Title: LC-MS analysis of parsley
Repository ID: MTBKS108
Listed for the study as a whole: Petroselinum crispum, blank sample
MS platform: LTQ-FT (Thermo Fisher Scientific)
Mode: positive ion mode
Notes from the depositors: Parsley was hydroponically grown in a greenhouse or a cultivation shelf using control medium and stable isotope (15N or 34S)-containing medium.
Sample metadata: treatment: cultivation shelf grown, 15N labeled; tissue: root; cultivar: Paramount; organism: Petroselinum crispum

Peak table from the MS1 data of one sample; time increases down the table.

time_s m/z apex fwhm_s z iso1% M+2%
4424 635.2916 4.9e4 18 1 24 3
4424 254.0895 4.6e4 28 - - -
4429 364.1947 2.2e4 18 1 5 23
4434 773.4338 2.0e4 15 1 33 6
4436 391.2381 2.5e4 18 1 18 -
4436 387.1808 2.0e4 23 1 23 -
4439 939.3243 3.5e4 15 1 46 -
4444 477.2751 1.7e4 16 - - -
4452 347.2118 1.3e4 21 1 15 -
4455 324.2074 1.5e4 27 - - -
4463 956.3514 1.8e4 16 1 46 14
4466 383.2095 2.6e4 11 - - -
4471 477.2751 3.8e4 16 1 14 -
4474 721.4476 7.2e4 15 1 42 5
4474 759.4040 6.1e4 18 1 33 4
4474 399.1835 3.8e4 23 1 20 4
4474 360.2304 3.7e4 13 1 28 12
4474 343.2039 1.9e4 18 1 19 -
4474 301.1933 1.5e4 21 1 14 -
4476 383.2095 3.8e4 13 1 14 -
4476 463.2653 2.3e4 18 1 18 -
4479 713.2607 2.4e4 18 1 32 6
4481 523.2811 1.7e4 20 1 21 -
4486 453.2752 1.5e4 17 1 15 -
4488 585.2403 2.1e4 19 1 19 -
4488 569.2283 1.4e4 24 1 26 -
4491 568.2486 4.5e4 19 - - -
4491 288.0952 1.7e4 7 - - -
4493 701.3399 1.8e4 21 1 31 -
4493 485.2568 1.3e4 7 1 12 -
4496 383.1496 1.6e4 19 1 16 -
4498 505.1843 2.9e4 19 1 19 5
4498 371.1858 2.8e4 21 1 16 -
4498 439.3578 1.9e4 16 1 31 -
4500 484.2547 9.7e4 21 1 17 2
4500 489.2103 3.6e4 19 1 17 -
4507 477.6073 1.6e4 14 2 43 -
4510 535.2937 1.3e4 19 1 24 -
4514 477.2753 1.9e4 19 1 13 -
4517 393.2540 5.2e4 20 1 16 -
4517 751.2381 4.5e4 22 1 34 7
4519 323.1283 6.0e4 17 1 15 -
4519 711.2454 5.9e4 15 1 31 5
4519 437.2439 5.0e4 17 1 15 -
4519 767.2123 4.1e4 20 1 25 3
4519 373.1289 2.7e4 15 1 15 -
4521 355.1184 3.3e4 17 1 13 -
4529 599.2565 4.6e4 16 1 19 -
4532 519.3226 4.4e4 18 1 17 -
4535 956.3534 2.4e4 13 1 55 13
4537 659.2784 3.8e4 18 1 17 4
4537 341.2513 2.5e4 131 - - -
4540 367.1592 2.5e4 18 2 24 -
4540 359.1730 1.5e4 18 2 33 -
4542 701.3744 5.7e4 15 1 22 4
4542 517.3387 4.3e4 15 1 17 -
4542 717.3481 3.8e4 15 1 23 4
4542 732.3046 2.1e4 15 1 25 7
4542 337.2746 1.6e4 10 1 14 -
4548 402.3590 2.1e4 15 1 19 -
4555 625.2729 3.4e4 13 1 16 -
4562 462.1627 7.1e4 19 2 44 -
4562 457.1850 6.5e4 24 1 14 -
4562 907.3567 2.4e4 19 1 34 8
4562 891.3837 2.2e4 19 1 29 -
4562 474.6901 1.8e4 19 2 48 -
4562 888.3764 1.5e4 14 2 74 -
4565 473.1589 8.6e4 26 1 15 4
4565 815.3689 6.5e4 14 1 34 5
4565 679.2618 6.2e4 14 2 66 -
4565 519.2724 4.6e4 21 1 17 -
4565 671.2750 3.2e4 14 2 68 -
4565 896.3610 2.0e4 14 2 89 -
4565 505.2566 1.5e4 21 1 25 -
4567 703.3574 5.2e4 16 1 25 4
4567 956.3554 2.9e4 16 1 48 14
4567 417.1995 2.5e4 21 1 24 -
4567 440.2087 1.6e4 17 1 20 -
4567 851.3904 1.4e4 17 1 39 -
4570 1113.4563 9.0e4 12 1 52 11
4574 732.3051 5.6e4 14 1 26 5
4574 467.1719 2.7e4 17 1 18 -
4574 341.2518 2.0e4 9 - - -
4579 553.2513 5.2e4 23 1 18 -
4584 843.4043 4.4e4 14 1 30 5
4584 423.2287 2.2e4 18 1 16 -
4587 561.2488 1.3e4 24 2 41 -
4590 341.2514 2.6e4 19 1 13 3
4592 815.2723 4.3e4 17 1 42 7
4592 327.2721 3.0e4 44 - - -
4598 327.0087 1.4e4 33 1 7 -
4603 324.2077 1.6e4 149 - - -
4606 495.1634 6.5e4 22 1 21 -
4606 967.3397 5.6e4 16 1 39 9
4606 511.1378 4.8e4 19 1 21 4
4606 391.1397 2.7e4 19 1 15 -
4606 983.3138 2.5e4 16 1 36 10
4612 519.3221 8.8e4 22 1 23 2
4623 341.2512 2.7e4 33 1 14 3
4623 437.2438 2.7e4 19 1 17 -
4631 701.3736 1.7e4 19 1 27 -
4631 669.2618 1.6e4 16 1 23 -
4634 696.4174 7.6e4 22 1 27 3
4634 679.3911 5.4e4 19 1 25 4
4634 355.2848 3.4e4 19 1 15 -
4634 517.3382 2.4e4 19 1 23 -
4639 194.0940 1.5e4 11 1 12 -
4645 939.3236 3.9e4 16 1 43 10
4650 194.0940 2.9e4 19 1 7 -
4655 209.1175 1.8e4 14 1 9 -
4658 405.2173 2.0e4 22 1 17 -
4661 519.3221 3.5e4 22 1 17 2
4661 341.2511 2.7e4 41 - - -
4661 421.2124 2.2e4 17 1 18 -
4667 253.0865 1.5e4 145 - - -
4669 937.3114 4.0e4 22 1 43 -
4674 362.2316 1.4e4 8 1 19 -
4677 957.5801 8.1e4 15 1 36 5
4677 337.2748 7.3e4 18 1 15 2
4677 479.2661 2.0e4 13 1 24 -
4680 478.2953 8.0e4 20 1 30 7
4685 489.1572 2.6e4 15 1 17 -
4685 665.1829 1.9e4 17 1 21 -
4687 644.2532 2.1e4 18 1 24 -
4689 362.2316 8.3e4 23 1 4 -
4689 360.2313 1.5e4 20 1 32 15
4689 307.2045 1.3e4 13 1 13 -
4697 417.1917 9.5e4 21 1 20 -
4697 441.2754 4.6e4 16 1 13 -
4697 435.2029 1.9e4 16 1 14 -
4703 954.3375 3.4e4 14 1 46 8
4708 324.2077 1.6e4 126 - - -
4711 327.2720 3.6e4 107 - - -
4714 1251.4284 2.3e4 16 1 64 23
4716 843.4030 9.6e4 16 1 43 5
4719 391.2020 1.4e4 18 1 15 -
4724 404.2205 4.3e4 18 1 20 11
4724 422.2442 3.5e4 16 1 16 -
4724 443.1738 2.4e4 16 1 13 5
4724 427.1998 1.5e4 18 1 15 -
4724 419.1971 1.4e4 29 1 17 20
4727 421.2123 9.6e4 29 1 19 1
4729 655.3916 5.8e4 18 1 25 3
4729 672.4181 3.5e4 18 1 18 -
4729 637.3813 2.7e4 18 1 21 4
4729 295.2272 2.3e4 16 1 13 -
4729 330.2646 1.9e4 18 1 12 -
4732 469.2700 7.2e4 21 1 18 -
4732 331.2850 1.4e4 11 1 12 -
4740 417.1919 1.4e4 19 1 17 -
4751 358.3689 4.1e4 16 1 16 -
4759 957.5788 8.5e4 16 1 38 8
4759 478.2948 7.5e4 21 1 30 7
4759 1061.4603 3.0e4 16 1 37 11
4762 479.2782 4.4e4 24 1 27 5
4769 314.3426 1.6e4 16 1 12 -
4778 343.2670 2.9e4 137 1 13 -
4783 533.1816 2.0e4 14 1 19 3
4783 827.4084 1.6e4 17 1 30 -
4783 371.1132 1.5e4 14 1 15 -
4786 374.3635 3.2e4 14 1 13 -
4786 437.2440 2.3e4 36 1 17 -
4789 1251.4273 2.6e4 17 1 75 22
4792 553.2509 1.6e4 58 - - -
4794 937.3093 2.2e4 23 1 51 17
4797 324.2078 1.5e4 116 - - -
4803 857.4192 2.3e4 14 1 29 6
4811 341.2514 3.6e4 153 - - -
4814 327.2719 4.5e4 134 - - -
4817 439.2593 6.0e4 28 1 19 1
4825 497.3120 4.3e4 19 1 20 -
4825 532.3493 3.3e4 17 1 15 2
4825 353.2692 2.7e4 19 1 13 -
4828 327.2323 5.5e4 25 1 18 -
4839 341.2512 3.5e4 20 - - -
4839 637.4378 2.4e4 14 1 28 4
4842 672.4184 1.5e4 17 1 19 -
4845 1251.4291 2.7e4 17 1 60 20
4847 555.2042 3.2e4 17 1 17 -
4863 559.2968 1.6e4 22 1 20 7
4863 543.3227 1.4e4 20 1 24 -
4863 548.3004 1.3e4 17 2 47 -
4865 521.3223 6.6e4 30 1 48 7
4865 522.3272 3.1e4 22 1 14 -
4865 521.3080 2.9e4 25 1 36 6
4872 389.2236 1.5e4 20 1 18 -
4875 681.4093 1.5e4 20 1 23 -
4888 583.2614 1.4e4 16 1 21 -
4891 421.2127 2.5e4 19 1 14 -
4896 327.2722 4.9e4 60 - - -
4896 324.2076 1.5e4 107 - - -
4899 455.2907 6.4e4 22 1 16 -
4904 341.2513 4.0e4 155 - - -
4904 728.2726 1.8e4 14 1 32 5
4907 323.1285 1.3e4 16 1 17 -
4910 703.3562 1.3e4 17 1 30 6
4918 553.2246 8.0e4 19 1 26 2
4927 375.1763 2.1e4 19 1 12 -
4929 956.3516 4.4e4 16 1 41 10
4932 223.0968 1.5e4 8 - - -
4937 272.1001 4.1e4 10 1 4 -
4939 327.2718 5.6e4 82 - - -
4942 203.0340 7.9e4 20 - - -
4942 318.2067 2.6e4 23 1 16 -
4942 630.4917 1.8e4 18 1 35 -
4942 381.1865 1.4e4 25 1 15 -
4946 481.2589 7.5e4 20 1 20 3
4950 555.2396 1.8e4 17 1 28 -
4952 583.3823 1.4e4 20 1 29 -
4952 208.0733 1.4e4 29 - - -
4955 780.5556 2.1e4 36 - - -
4955 182.0576 1.8e4 27 - - -
4955 194.0940 1.5e4 25 1 12 -
4955 234.1128 1.5e4 25 1 17 -
4957 223.0952 1.6e4 20 - - -
4957 613.8379 1.5e4 27 - - -
4957 548.2976 1.3e4 18 2 75 -
4959 782.5709 7.6e4 48 1 39 9
4959 374.2462 4.4e4 18 1 30 21
4959 179.0705 1.5e4 25 1 15 -
4961 1041.6702 5.3e4 16 1 49 13
4961 613.8265 1.3e4 25 - - -
4963 301.1798 1.6e4 8 - - -
4965 451.2490 1.7e4 18 1 28 -
4969 241.1591 3.5e4 6 - - -
4971 625.2084 2.9e4 15 1 29 -
4975 223.0968 6.3e4 9 - - -
4975 245.1540 2.8e4 11 1 13 -
4982 243.1746 3.0e4 10 - - -
4985 521.2187 1.3e4 14 1 25 -
4987 398.2544 3.8e4 19 1 14 -
4987 412.2702 1.8e4 17 1 17 -
4987 419.1840 1.4e4 17 1 19 -
4992 344.2224 8.5e4 20 1 17 -
4992 303.1958 5.9e4 15 1 13 -
4992 243.1747 5.3e4 15 1 14 -
4992 284.2014 3.4e4 20 1 12 -
4994 326.2120 3.3e4 20 1 16 -
4994 956.3526 2.2e4 15 1 44 13
4997 327.2719 4.7e4 10 - - -
4997 381.1870 2.4e4 18 1 16 -
4999 331.2171 2.2e4 10 - - -
5002 454.2941 4.4e4 20 1 30 7
5004 909.5765 5.0e4 15 1 30 6
5004 455.2801 3.5e4 25 1 21 3
5010 503.1711 8.0e4 18 1 26 3
5010 331.2170 5.1e4 18 1 14 -
5012 183.1279 1.9e4 13 - - -
5015 341.2512 3.8e4 43 1 12 2
5023 183.1279 2.3e4 22 1 6 -
5042 343.2275 5.4e4 20 1 17 -
5042 520.3415 2.8e4 20 - - -
5042 337.2745 1.5e4 60 1 15 -
5050 324.2076 1.3e4 185 - - -
5053 481.3070 4.4e4 19 1 17 -
5059 625.2087 9.1e4 19 1 36 3
5059 593.2924 3.8e4 19 1 24 3
5064 693.4899 8.7e4 19 1 38 5
5064 346.2514 3.2e4 19 - - -
5074 341.2504 3.0e4 35 1 17 2
5080 327.2719 5.6e4 136 - - -
5083 449.2674 4.0e4 76 1 16 -
5083 341.2510 2.7e4 27 - - -
5093 645.4380 3.4e4 15 1 29 5
5098 345.2196 2.6e4 9 1 26 -
5100 711.4411 2.9e4 18 1 38 -
5103 361.2278 4.0e4 26 - - -
5103 727.4149 2.3e4 18 1 37 8
5103 888.5348 1.6e4 14 2 95 -
5103 716.4194 1.5e4 18 2 87 -
5105 793.4935 3.2e4 23 1 36 8
5114 419.2335 1.6e4 19 1 19 -
5116 551.3275 3.4e4 14 1 22 4
5121 176.0833 1.3e4 12 - - -
5126 489.3731 4.8e4 14 1 22 5
5126 286.2167 3.0e4 22 1 15 -
5126 245.1903 1.5e4 22 1 14 -
5129 207.1018 3.8e4 37 - - -
5129 394.2228 1.4e4 17 1 27 -
5131 555.2933 3.3e4 19 1 18 5
5131 539.3194 3.1e4 19 1 20 -
5131 743.5097 2.6e4 14 1 38 10
5133 499.3266 7.9e4 21 1 21 2
5133 355.2845 4.9e4 19 1 14 -
5133 433.2740 3.8e4 23 1 24 -
5133 377.1961 1.4e4 19 1 18 -
5136 533.3264 4.5e4 21 1 30 4
5138 551.3372 1.5e4 18 1 38 -
5145 234.0480 3.8e4 11 1 6 -
5149 481.3055 8.8e4 41 1 17 2
5149 513.2484 5.0e4 20 1 24 4
5149 346.1651 1.3e4 29 1 18 -
5151 601.2071 6.7e4 20 1 28 5
5151 628.1665 5.8e4 16 2 77 -
5151 498.6301 2.6e4 18 2 58 -
5151 339.0631 2.1e4 25 1 18 8
5151 613.3921 1.7e4 25 1 33 -
5154 618.2331 4.1e4 20 1 25 4
5154 620.1803 2.5e4 20 2 78 -
5154 332.1494 2.5e4 25 1 19 -
5154 627.3715 1.7e4 29 1 40 9
5154 232.0368 1.6e4 27 - - -
5154 770.2293 1.5e4 18 2 102 -
5156 563.2278 1.8e4 16 1 30 -
5156 385.1761 1.7e4 27 1 20 -
5167 419.2069 4.6e4 19 1 16 -
5177 497.3374 8.5e4 29 1 19 -
5180 327.2716 6.7e4 48 1 16 -
5180 345.2328 2.0e4 24 - - -
5186 341.2513 2.3e4 55 1 13 -
5194 1045.4615 6.8e4 18 1 43 -
5194 433.2234 1.4e4 19 - - -
5198 568.1480 2.6e4 10 - - -
5198 453.6162 2.5e4 20 - - -
5198 585.2161 1.7e4 10 2 44 -
5200 398.2490 4.1e4 6 - - -
5200 613.8732 1.5e4 14 - - -
5200 597.3635 1.5e4 12 - - -
5202 560.6635 2.6e4 22 - - -
5202 805.5444 2.3e4 16 1 57 -
5204 552.4845 1.5e4 18 - - -
5205 501.3024 4.4e4 20 1 43 -
5205 534.3660 1.4e4 12 - - -
5207 613.8598 6.3e4 17 - - -
5207 647.4139 2.5e4 31 - - -
5207 743.4723 2.0e4 24 - - -
5207 832.6696 1.9e4 12 - - -
5207 604.4797 1.9e4 26 - - -
5209 728.5375 6.7e4 13 - - -
5209 480.4153 4.7e4 13 - - -
5209 488.3547 3.6e4 29 - - -
5209 441.9835 3.1e4 12 - - -
5209 381.0214 3.0e4 16 - - -
5210 1022.7326 7.3e4 19 1 80 38
5210 339.2121 6.8e4 27 1 28 -
5210 546.3884 6.3e4 35 - - -
5210 427.1925 4.3e4 16 - - -
5210 560.1621 3.6e4 25 - - -
5210 759.5049 3.6e4 26 - - -
5210 203.0323 2.8e4 20 - - -
5210 856.5738 2.4e4 26 - - -
5210 559.4491 2.3e4 25 - - -
5210 997.6100 2.0e4 16 1 77 -
5210 670.4302 1.8e4 27 - - -
5210 563.3712 1.8e4 27 - - -
5212 969.6208 9.2e4 22 1 64 -
5212 709.4726 7.5e4 21 - - -
5212 244.0612 7.0e4 20 - - -
5212 599.3714 6.9e4 12 - - -
5212 731.5280 6.3e4 24 - - -
5212 581.5424 6.3e4 14 - - -
5212 591.3871 6.0e4 27 - - -
5212 611.3917 5.2e4 22 1 35 -
5212 469.3401 5.2e4 26 - - -
5212 630.4066 4.8e4 22 - - -
5212 619.4099 4.7e4 24 - - -
5212 769.5161 4.6e4 27 - - -
5212 988.6500 4.4e4 22 - - -
5212 714.4441 4.3e4 21 - - -
5212 768.4791 4.2e4 25 - - -
5212 1122.3503 4.2e4 27 - - -
5212 495.2556 4.0e4 18 - - -
5212 764.5578 3.9e4 14 - - -
5212 526.3560 3.9e4 31 1 41 -
5212 709.5244 3.8e4 12 - - -
5212 745.4664 3.8e4 12 - - -
5212 933.6612 3.6e4 22 - - -
5212 467.3217 3.6e4 33 - - -
5212 847.0606 3.6e4 27 - - -
5212 267.1947 3.5e4 24 - - -
5212 563.8317 3.4e4 25 - - -
5212 671.4575 3.2e4 24 1 48 -
5212 900.6019 3.2e4 22 - - -
5212 331.2072 3.0e4 22 - - -
5212 671.4637 3.0e4 24 1 52 -
5212 970.7284 2.9e4 10 - - -
5212 787.5282 2.8e4 16 - - -
5212 449.3228 2.8e4 29 - - -
5212 1102.7497 2.7e4 24 - - -
5212 952.6200 2.7e4 24 - - -
5212 751.7673 2.7e4 20 - - -
5212 371.2384 2.5e4 22 - - -
5212 1058.7224 2.4e4 13 - - -
5212 1046.7329 2.3e4 17 - - -
5212 564.7164 2.3e4 25 - - -
5212 1212.8183 2.2e4 16 - - -
5212 581.3621 2.2e4 25 - - -
5212 617.3786 2.1e4 22 - - -
5212 480.1700 2.0e4 25 - - -
5212 516.7248 2.0e4 21 - - -
5212 859.5499 2.0e4 23 - - -
5212 544.3524 1.4e4 29 - - -
5214 804.5625 9.8e4 27 1 63 -
5214 1193.8467 9.2e4 19 - - -
5214 691.4926 8.7e4 22 1 49 -
5214 690.5018 8.3e4 27 - - -
5214 964.8181 7.7e4 25 - - -
5214 562.9497 7.3e4 25 - - -
5214 962.2384 7.3e4 25 - - -
5214 915.6644 6.9e4 24 - - -
